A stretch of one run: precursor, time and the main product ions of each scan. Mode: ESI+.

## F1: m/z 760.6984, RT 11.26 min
{"ms2": [[184.0715, 700], [369.3487, 999], [383.3657, 258], [743.6566, 53], [743.6816, 60], [760.6943, 473]]}

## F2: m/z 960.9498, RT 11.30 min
{"ms2": [[549.4871, 126], [575.5024, 296], [577.5183, 341], [603.5342, 378], [605.5478, 81], [631.5632, 65], [633.5786, 82], [659.5964, 98], [661.6113, 999], [687.6277, 362], [689.6428, 430], [715.6593, 61], [943.8711, 76]]}

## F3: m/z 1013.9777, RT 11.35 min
{"ms2": [[601.5201, 208], [602.5228, 308], [603.5333, 132], [604.5377, 181], [629.5511, 323], [630.5555, 519], [658.5861, 42], [661.6100, 82], [662.6158, 138], [686.6156, 72], [687.6282, 338], [688.6330, 698], [713.6437, 445], [714.6490, 999], [715.6609, 213], [716.6641, 544], [740.6627, 102], [742.6805, 66], [978.8893, 84], [996.9053, 527], [1010.6896, 51]]}

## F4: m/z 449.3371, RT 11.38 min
{"ms2": [[59.0627, 464], [449.3377, 999]]}

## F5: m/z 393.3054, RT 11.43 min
{"ms2": [[57.0716, 41], [71.0871, 48], [149.0230, 999], [150.0264, 955], [151.0275, 632], [167.0329, 103], [168.0352, 160], [169.0375, 140], [206.1000, 62], [263.1685, 44], [280.1635, 150], [281.1682, 234]]}

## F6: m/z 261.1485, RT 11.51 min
{"ms2": [[74.1013, 165], [98.9767, 999], [140.0028, 113], [140.9572, 227], [142.0763, 114], [157.0304, 240], [158.9924, 422], [159.0312, 663], [160.0355, 242]]}

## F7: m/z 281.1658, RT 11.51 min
{"ms2": [[149.0229, 563], [150.0265, 706], [151.0279, 999], [205.0835, 48], [206.0889, 83], [207.0901, 186], [281.1637, 223]]}

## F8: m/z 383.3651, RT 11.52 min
{"ms2": [[102.1269, 40], [157.1085, 51], [203.1821, 45], [301.1408, 999], [301.2910, 123], [313.2832, 65], [383.3637, 787]]}

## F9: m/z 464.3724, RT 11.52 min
{"ms2": [[74.0973, 999], [102.1232, 44], [149.0211, 176], [207.0320, 42], [391.3019, 200], [429.3629, 60], [447.1311, 183], [447.3391, 92]]}

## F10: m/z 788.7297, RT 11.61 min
{"ms2": [[184.0720, 648], [185.0757, 55], [287.2754, 75], [301.2940, 93], [369.3513, 968], [381.3574, 44], [383.3687, 317], [603.5401, 220], [647.4962, 47], [745.4638, 132], [771.7070, 123], [788.7275, 999]]}

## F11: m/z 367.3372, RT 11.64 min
{"ms2": [[88.1125, 999], [89.1159, 337], [367.3373, 110]]}

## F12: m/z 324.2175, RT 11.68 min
{"ms2": [[149.0214, 521], [205.0835, 249], [241.1556, 63], [278.2808, 54], [279.1587, 513], [307.1790, 86], [324.2167, 999]]}

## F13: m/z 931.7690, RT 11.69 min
{"ms2": [[265.2545, 9], [603.5342, 74], [604.5376, 139], [605.5409, 21], [606.5576, 13], [630.5526, 16], [631.5670, 114], [632.5699, 207], [648.6400, 9], [649.6808, 13], [914.8135, 19], [931.7759, 999]]}

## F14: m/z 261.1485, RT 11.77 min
{"ms2": [[98.9753, 999], [140.0071, 860], [141.0051, 115], [160.0035, 245], [160.0437, 368], [242.9704, 907]]}

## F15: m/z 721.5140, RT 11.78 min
{"ms2": [[59.0640, 145], [273.2590, 43], [301.3012, 90], [369.3594, 999], [370.3697, 299], [397.2860, 206], [451.2236, 220]]}

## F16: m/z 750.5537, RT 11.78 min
{"ms2": [[88.1133, 68], [367.3399, 44], [369.3517, 411], [733.6943, 76], [750.5592, 999]]}

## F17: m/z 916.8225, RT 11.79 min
{"ms2": [[579.5280, 15], [589.5159, 16], [590.5325, 47], [591.5376, 85], [601.5037, 21], [603.5398, 122], [612.8874, 32], [617.5484, 331], [631.5574, 16], [821.4790, 98], [881.6151, 25], [899.7805, 19], [899.8503, 45], [916.8305, 999]]}

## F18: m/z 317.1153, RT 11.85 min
{"ms2": [[88.1067, 11], [88.1164, 14], [98.9782, 30], [256.9630, 146], [317.1134, 999]]}

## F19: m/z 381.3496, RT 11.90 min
{"ms2": [[102.1278, 999], [103.1308, 436], [299.2768, 62], [381.3507, 309]]}

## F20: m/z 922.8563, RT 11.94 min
{"ms2": [[369.3526, 25], [577.5203, 17], [621.5742, 16], [623.5762, 382], [649.5923, 168], [922.8437, 999]]}

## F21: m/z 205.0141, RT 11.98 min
{"ms2": [[122.9390, 41], [149.0226, 999], [163.9686, 125], [169.9658, 42], [186.9957, 41], [205.0117, 148]]}

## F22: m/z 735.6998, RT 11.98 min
{"ms2": [[175.1494, 12], [184.0714, 16], [203.1730, 9], [257.2290, 15], [259.2399, 12], [287.2769, 21], [301.2920, 14], [367.3591, 36], [369.3535, 227], [433.3935, 9], [447.4272, 34], [473.4425, 14], [595.5494, 10], [735.6996, 999]]}

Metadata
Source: Homo sapiens
Sample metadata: treatment: oleic acid 200 uM; material: cultured hepatoma cells; genotype: non-targeting shRNA control; medium: delipidated serum DMEM; method: positive mode QTOF lipidomics; strain: HuH-7 Lok; time: 24 h
Title: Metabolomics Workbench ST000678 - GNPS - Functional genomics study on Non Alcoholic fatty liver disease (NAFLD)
